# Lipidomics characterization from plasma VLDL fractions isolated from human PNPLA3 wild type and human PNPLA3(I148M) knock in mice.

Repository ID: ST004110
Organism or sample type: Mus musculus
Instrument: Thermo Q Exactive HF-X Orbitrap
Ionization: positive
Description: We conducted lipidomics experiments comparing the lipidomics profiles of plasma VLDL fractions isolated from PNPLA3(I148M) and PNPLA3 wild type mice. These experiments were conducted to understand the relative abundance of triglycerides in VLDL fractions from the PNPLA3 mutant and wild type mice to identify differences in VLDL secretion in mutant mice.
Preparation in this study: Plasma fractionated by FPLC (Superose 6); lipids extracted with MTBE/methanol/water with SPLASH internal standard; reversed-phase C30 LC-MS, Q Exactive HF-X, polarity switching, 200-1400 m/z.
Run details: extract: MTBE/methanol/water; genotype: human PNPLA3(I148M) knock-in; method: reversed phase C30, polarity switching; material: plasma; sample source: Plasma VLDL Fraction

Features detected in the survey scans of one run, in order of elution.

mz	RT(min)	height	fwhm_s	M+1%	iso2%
556.443	21.90	2.7e5	244	-	-
814.715	21.90	2.6e5	83	-	-
337.234	21.90	1.8e5	84	-	-
245.136	21.90	1.6e5	17	-	-
509.475	21.90	1.5e5	9	-	-
735.638	21.90	1.5e5	14	-	-
309.203	21.90	1.5e5	27	-	-
293.172	21.90	1.4e5	8	-	-
549.482	21.90	1.3e5	15	-	-
258.156	21.90	1.3e5	6	-	-
663.641	21.90	1.3e5	5	-	-
248.112	21.90	1.3e5	8	-	-
257.136	21.90	1.2e5	4	-	-
703.690	21.92	2.0e5	19	-	-
916.834	21.92	1.9e5	12	87	-
210.099	21.92	1.5e5	38	-	-
212.159	21.92	1.3e5	20	-	-
225.207	21.92	1.2e5	8	-	-
986.890	21.93	3.0e5	87	-	-
369.350	21.93	2.6e5	7	-	-
669.628	21.93	1.9e5	34	-	-
408.332	21.93	1.9e5	62	-	-
323.183	21.93	1.6e5	20	-	-
229.191	21.93	1.6e5	6	-	-
360.324	21.93	1.5e5	17	-	-
281.172	21.93	1.4e5	10	-	-
211.144	21.93	1.4e5	11	-	-
252.145	21.93	1.3e5	10	-	-
385.293	21.95	1.6e5	17	-	-
658.511	21.96	2.6e5	73	-	-
287.147	21.96	2.6e5	90	-	-
838.787	21.96	2.4e5	4	-	-
204.160	21.96	2.1e5	36	-	-
313.117	21.96	2.1e5	90	-	-
213.110	21.98	3.7e5	91	-	-
365.192	21.98	1.6e5	14	-	-
224.945	21.98	1.5e5	10	-	-
791.690	21.98	1.4e5	4	-	-
722.722	21.98	1.4e5	9	-	-
354.285	21.98	1.4e5	11	-	-
645.666	21.99	3.5e5	56	-	-
420.332	21.99	1.6e5	5	-	-
689.643	21.99	1.4e5	11	-	-
954.849	22.00	2.3e5	5	-	-
453.398	22.00	1.7e5	19	-	-
325.260	22.00	1.6e5	7	-	-
263.082	22.00	1.3e5	7	-	-
432.238	22.02	2.1e5	24	-	-
686.440	22.02	1.9e5	24	-	-
216.159	22.02	1.7e5	13	-	-
241.070	22.02	1.3e5	9	-	-
551.241	22.03	3.2e5	89	-	-
218.108	22.03	1.6e5	17	-	-
677.662	22.03	1.5e5	7	-	-
909.790	22.05	3.0e5	4	-	-
615.619	22.05	1.6e5	16	-	-
297.167	22.05	1.6e5	27	-	-
975.871	22.06	2.4e5	5	-	-
257.136	22.06	1.8e5	25	-	-
291.254	22.06	1.8e5	18	-	-
329.005	22.06	1.4e5	16	-	-
415.303	22.08	2.5e5	90	-	-
496.385	22.08	2.0e5	42	-	-
740.703	22.08	1.9e5	61	-	-
730.660	22.08	1.9e5	12	-	-
294.155	22.08	1.8e5	67	-	-
646.669	22.08	1.8e5	34	-	-
718.728	22.08	1.7e5	49	-	-
535.503	22.08	1.6e5	17	-	-
339.051	22.09	3.5e5	168	-	-
215.175	22.09	2.2e5	89	-	-
444.324	22.09	2.1e5	59	-	-
329.194	22.09	2.0e5	57	-	-
928.834	22.09	1.9e5	4	-	-
343.224	22.09	1.7e5	7	-	-
466.376	22.09	1.7e5	7	-	-
647.627	22.09	1.5e5	8	-	-
327.300	22.09	1.4e5	9	-	-
294.228	22.09	1.3e5	11	-	-
294.939	22.09	1.2e5	8	-	-
932.856	22.11	2.7e5	11	-	-
659.604	22.11	2.4e5	80	-	-
883.774	22.11	2.1e5	6	-	-
213.087	22.11	1.9e5	9	-	-
409.372	22.11	1.6e5	14	-	-
830.710	22.11	1.5e5	19	-	-
770.690	22.12	3.1e5	61	-	-
739.704	22.12	2.3e5	51	-	-
221.176	22.12	1.5e5	17	-	-
252.181	22.12	1.5e5	8	-	-
213.098	22.14	3.2e5	285	-	-
751.633	22.14	2.3e5	85	-	-
248.187	22.14	1.7e5	32	-	-
304.121	22.14	1.7e5	19	-	-
251.125	22.14	1.4e5	14	-	-
211.169	22.14	1.4e5	5	-	-
437.193	22.15	2.7e5	86	-	-
787.689	22.15	2.0e5	8	-	-
263.187	22.15	1.3e5	7	-	-
859.762	22.17	2.1e5	57	-	-
452.358	22.17	2.0e5	52	-	-
207.149	22.17	1.7e5	17	-	-
257.114	22.17	1.7e5	10	-	-
229.105	22.17	1.5e5	5	-	-
735.639	22.17	1.4e5	7	-	-
731.722	22.17	1.4e5	8	-	-
725.688	22.18	3.1e5	42	-	-
801.818	22.18	1.7e5	43	-	-
311.145	22.18	1.7e5	25	-	-
322.272	22.18	1.7e5	13	-	-
746.759	22.18	1.7e5	22	-	-
279.144	22.18	1.6e5	10	-	-
212.139	22.18	1.4e5	5	-	-
494.477	22.20	1.6e5	10	-	-
547.289	22.23	1.7e5	14	-	-
278.160	22.23	1.6e5	81	-	-
726.611	22.24	3.2e5	54	-	-
537.506	22.24	1.9e5	29	-	-
297.167	22.24	1.6e5	9	-	-
241.070	22.24	1.5e5	10	-	-
1071.939	22.25	2.3e5	39	-	-
301.126	22.25	1.8e5	36	-	-
1013.998	22.25	1.7e5	4	-	-
286.238	22.27	2.2e5	75	-	-
908.974	22.27	2.0e5	55	-	-
211.097	22.28	1.7e5	32	-	-
703.690	22.28	1.7e5	18	-	-
649.631	22.28	1.5e5	11	-	-
1012.013	22.28	1.4e5	8	-	-
369.351	22.30	3.5e5	10	-	-
647.627	22.30	1.8e5	18	-	-
261.196	22.30	1.8e5	18	-	-
1072.063	22.30	1.7e5	7	-	-
343.224	22.30	1.6e5	14	-	-
313.162	22.30	1.5e5	29	-	-
739.573	22.31	3.7e5	91	-	-
680.579	22.31	3.3e5	88	-	-
748.525	22.31	2.9e5	73	-	-
773.786	22.31	2.8e5	58	-	-
892.833	22.31	2.2e5	7	-	-
263.082	22.31	2.0e5	27	-	-
419.315	22.31	2.0e5	17	-	-
338.217	22.31	1.7e5	24	-	-
329.245	22.31	1.6e5	7	-	-
722.722	22.31	1.5e5	17	-	-
440.314	22.31	1.5e5	4	-	-
222.171	22.31	1.4e5	14	-	-
875.756	22.33	2.7e5	69	-	-
769.692	22.33	2.3e5	16	-	-
226.130	22.33	2.0e5	45	-	-
269.161	22.33	1.9e5	63	-	-
829.848	22.33	1.9e5	31	-	-
674.701	22.33	1.7e5	26	-	-
1072.942	22.33	1.6e5	12	-	-
577.569	22.33	1.6e5	21	-	-
535.503	22.33	1.5e5	7	-	-
1044.030	22.33	1.4e5	5	-	-
343.246	22.33	1.4e5	16	-	-
224.150	22.34	1.7e5	66	-	-
329.157	22.34	1.4e5	10	-	-
888.839	22.36	2.4e5	6	-	-
911.776	22.36	2.0e5	4	-	-
216.159	22.36	1.4e5	5	-	-
702.731	22.37	1.3e5	11	-	-
365.192	22.39	1.8e5	32	-	-
757.693	22.40	2.1e5	41	-	-
224.946	22.40	1.6e5	17	-	-
775.695	22.40	1.6e5	12	-	-
309.153	22.40	1.3e5	10	-	-
288.130	22.40	1.2e5	11	-	-
862.823	22.41	3.4e5	5	86	-
320.256	22.41	2.1e5	89	-	-
327.008	22.41	1.8e5	10	-	-
1096.109	22.41	1.7e5	10	-	-
621.600	22.41	1.7e5	5	-	-
385.292	22.41	1.6e5	15	-	-
705.694	22.41	1.5e5	15	-	-
257.115	22.41	1.4e5	4	-	-
211.169	22.41	1.3e5	7	-	-
357.152	22.43	1.4e5	7	-	-
593.569	22.44	2.3e5	22	-	-
430.364	22.44	2.3e5	128	-	-
373.183	22.44	1.9e5	61	-	-
364.305	22.44	1.5e5	15	-	-
661.663	22.46	2.1e5	6	-	-
432.238	22.46	1.9e5	24	-	-
221.101	22.46	1.7e5	17	-	-
876.759	22.46	1.7e5	6	-	-
297.167	22.46	1.5e5	5	-	-
365.155	22.46	1.4e5	8	-	-
830.803	22.46	1.2e5	10	-	-
787.689	22.47	2.1e5	13	-	-
750.753	22.47	1.7e5	19	-	-
229.105	22.47	1.5e5	12	-	-
778.784	22.47	1.5e5	9	-	-
243.157	22.49	1.6e5	33	-	-
293.209	22.49	1.3e5	8	-	-
966.041	22.50	3.3e5	40	-	-
466.377	22.50	1.8e5	18	-	-
1077.161	22.50	1.7e5	16	-	-
605.600	22.50	1.6e5	11	-	-
958.880	22.52	2.5e5	14	-	-
694.690	22.52	2.4e5	112	-	-
731.721	22.52	1.8e5	5	-	-
221.176	22.52	1.8e5	5	-	-
310.112	22.52	1.4e5	22	-	-
323.183	22.52	1.4e5	8	-	-
230.124	22.52	1.4e5	15	-	-
277.202	22.52	1.3e5	5	-	-
554.534	22.52	1.3e5	7	-	-
524.368	22.53	1.8e5	10	-	-
311.256	22.53	1.7e5	35	-	-
909.978	22.53	1.6e5	10	-	-
250.130	22.53	1.6e5	10	-	-
542.427	22.55	1.9e5	35	-	-
457.277	22.55	1.9e5	14	-	-
621.601	22.55	1.6e5	5	-	-
204.124	22.55	1.6e5	10	-	-
252.181	22.55	1.5e5	13	-	-
228.146	22.55	1.5e5	5	-	-
798.721	22.55	1.5e5	10	-	-
329.005	22.55	1.4e5	4	-	-
761.670	22.56	2.9e5	89	-	-
331.209	22.56	1.7e5	28	-	-
268.140	22.56	1.6e5	13	-	-
311.183	22.56	1.4e5	10	-	-
322.272	22.56	1.4e5	6	-	-
222.135	22.56	1.2e5	6	-	-
207.085	22.58	3.1e5	171	-	-
573.901	22.58	3.1e5	6	-	-
673.697	22.58	2.9e5	85	-	-
440.314	22.58	1.6e5	13	-	-
778.784	22.58	1.4e5	4	-	-
744.677	22.59	1.8e5	7	-	-
494.477	22.59	1.7e5	6	-	-
787.689	22.60	1.9e5	4	-	-
210.085	22.60	1.7e5	49	-	-
1014.999	22.60	1.7e5	11	-	-
295.249	22.60	1.7e5	16	-	-
343.246	22.60	1.4e5	6	-	-
248.135	22.62	2.4e5	247	-	-
406.293	22.62	2.2e5	85	-	-
243.156	22.62	1.5e5	7	-	-
769.692	22.63	2.4e5	18	-	-
329.193	22.63	1.9e5	25	-	-
255.145	22.63	1.8e5	14	-	-
272.186	22.63	1.8e5	5	-	-
293.197	22.63	1.4e5	8	-	-
341.266	22.65	3.7e5	89	-	-
765.720	22.65	2.6e5	60	-	-
483.272	22.65	2.3e5	85	-	-
265.127	22.65	2.3e5	58	-	-
571.462	22.65	1.7e5	27	-	-
444.324	22.65	1.6e5	12	-	-
378.321	22.65	1.5e5	11	-	-
658.511	22.66	1.8e5	7	-	-
518.260	22.66	1.7e5	6	-	-
722.721	22.66	1.5e5	12	-	-
862.878	22.66	1.5e5	7	-	-
1056.042	22.66	1.5e5	6	-	-
1022.104	22.68	2.8e5	25	-	-
938.009	22.68	2.3e5	53	-	-
212.176	22.68	1.8e5	31	-	-
241.070	22.68	1.7e5	12	-	-
225.207	22.68	1.3e5	9	-	-
432.281	22.69	2.1e5	75	-	-
1013.994	22.69	1.7e5	10	-	-
409.255	22.71	3.8e5	106	-	-
294.155	22.71	2.9e5	20	-	-
307.249	22.71	2.4e5	187	-	-
214.180	22.71	2.3e5	58	-	-
535.502	22.71	2.1e5	20	-	-
561.572	22.71	1.9e5	73	-	-
446.342	22.71	1.9e5	11	-	-
408.332	22.71	1.8e5	39	-	-
469.393	22.71	1.7e5	12	-	-
319.284	22.72	3.7e5	10	-	-
512.301	22.72	3.6e5	145	-	-
219.086	22.72	3.6e5	10	-	-
455.377	22.72	3.2e5	28	-	-
371.315	22.72	3.1e5	8	-	-
537.506	22.72	2.8e5	29	-	-
593.569	22.72	2.5e5	16	-	-
384.347	22.72	2.5e5	40	-	-
605.602	22.72	2.4e5	9	-	-
452.358	22.72	2.3e5	29	-	-
246.120	22.72	2.1e5	56	-	-
321.264	22.72	2.0e5	27	-	-
674.621	22.72	1.9e5	12	-	-
674.701	22.72	1.8e5	17	-	-
211.144	22.72	1.7e5	13	-	-
381.340	22.72	1.6e5	35	-	-
217.120	22.72	1.6e5	23	-	-
332.149	22.74	3.9e5	8	-	-
864.837	22.74	3.6e5	6	-	-
638.627	22.74	3.6e5	39	-	-
563.534	22.74	3.6e5	26	-	-
964.910	22.74	3.5e5	11	-	-
363.310	22.74	3.5e5	44	-	-
450.337	22.74	3.5e5	6	-	-
549.538	22.74	3.4e5	82	-	-
283.187	22.74	3.3e5	16	-	-
224.944	22.74	3.1e5	11	-	-
290.234	22.74	3.1e5	118	-	-
577.569	22.74	2.9e5	31	-	-
619.596	22.74	2.9e5	25	-	-
475.393	22.74	2.7e5	52	-	-
995.985	22.74	2.7e5	5	71	-
329.245	22.74	2.5e5	17	-	-
266.148	22.74	2.5e5	98	-	-
235.130	22.74	2.4e5	14	-	-
679.635	22.74	2.4e5	243	-	-
669.629	22.74	2.3e5	61	-	-
549.482	22.74	2.3e5	45	-	-
227.187	22.74	2.3e5	23	-	-
526.502	22.74	2.3e5	10	-	-
221.226	22.74	2.3e5	3	-	-
313.996	22.74	2.2e5	30	-	-
204.124	22.74	2.2e5	11	-	-
466.405	22.74	2.2e5	6	-	-
306.300	22.74	2.0e5	5	-	-
201.123	22.74	1.9e5	8	-	-
1128.126	22.74	1.7e5	35	-	-
447.345	22.74	1.7e5	9	-	-
277.202	22.74	1.7e5	10	-	-
801.818	22.74	1.7e5	13	-	-
567.493	22.74	1.6e5	8	-	-
280.221	22.74	1.6e5	8	-	-
208.170	22.74	1.5e5	8	-	-
554.533	22.74	1.5e5	7	-	-
205.195	22.75	3.7e5	5	-	-
420.332	22.75	3.3e5	9	-	-
244.166	22.75	3.3e5	194	-	-
565.537	22.75	3.1e5	21	-	-
279.093	22.75	3.0e5	40	-	-
211.181	22.75	3.0e5	183	-	-
757.791	22.75	2.4e5	46	-	-
453.325	22.75	2.0e5	73	-	-
621.600	22.75	1.9e5	4	-	-
746.757	22.75	1.7e5	14	-	-
713.656	22.76	3.8e5	90	58	-
278.269	22.76	3.8e5	10	-	-
272.970	22.76	3.3e5	10	-	-
505.510	22.76	3.3e5	108	-	-
360.181	22.76	3.0e5	7	-	-
717.725	22.76	2.8e5	8	-	-
364.305	22.76	2.6e5	11	-	-
222.171	22.76	2.6e5	9	-	-
724.515	22.76	2.5e5	4	-	-
718.728	22.76	2.5e5	3	-	-
361.033	22.76	2.3e5	11	-	-
371.102	22.76	2.1e5	10	-	-
315.122	22.76	1.7e5	6	-	-
277.128	22.78	3.8e5	281	-	-
354.337	22.78	3.6e5	21	-	-
288.253	22.78	3.4e5	54	-	-
481.443	22.78	2.9e5	8	-	-
667.663	22.78	2.7e5	116	-	-
477.478	22.78	2.3e5	95	-	-
279.158	22.78	2.3e5	16	-	-
211.097	22.78	2.3e5	18	-	-
327.008	22.78	2.1e5	12	-	-
310.310	22.78	2.0e5	7	-	-
329.005	22.78	1.9e5	11	-	-
210.099	22.78	1.7e5	46	-	-
269.211	22.78	1.5e5	10	-	-
240.153	22.78	1.4e5	7	-	-
510.405	22.79	3.8e5	16	-	-
280.097	22.79	3.4e5	58	-	-
203.139	22.79	3.2e5	247	-	-
665.600	22.79	2.9e5	87	-	-
255.218	22.79	1.9e5	83	-	-
645.666	22.79	1.6e5	10	-	-
791.690	22.81	2.1e5	62	-	-
1182.184	22.81	1.7e5	5	-	-
730.656	22.81	1.6e5	5	-	-
752.521	22.82	2.8e5	151	-	-
701.729	22.82	2.4e5	96	-	-
1044.031	22.82	2.0e5	37	-	-
246.120	22.82	1.9e5	62	-	-
1014.998	22.82	1.8e5	9	-	-
1040.047	22.82	1.8e5	11	-	-
960.897	22.82	1.7e5	5	-	-
238.191	22.82	1.6e5	11	-	-
266.223	22.82	1.4e5	8	-	-
421.365	22.82	1.4e5	4	-	-
771.673	22.84	1.9e5	8	-	-
785.822	22.84	1.8e5	19	-	-
722.721	22.84	1.8e5	10	-	-
444.324	22.85	2.0e5	30	-	-
373.183	22.85	1.8e5	24	-	-
857.881	22.85	1.3e5	5	-	-
909.978	22.87	1.6e5	10	-	-
1078.165	22.88	1.6e5	10	-	-
329.194	22.88	1.5e5	3	-	-
934.880	22.90	2.1e5	7	-	-
457.277	22.90	1.7e5	14	-	-
337.160	22.90	1.4e5	5	-	-
279.144	22.91	1.8e5	91	-	-
268.140	22.91	1.5e5	12	-	-
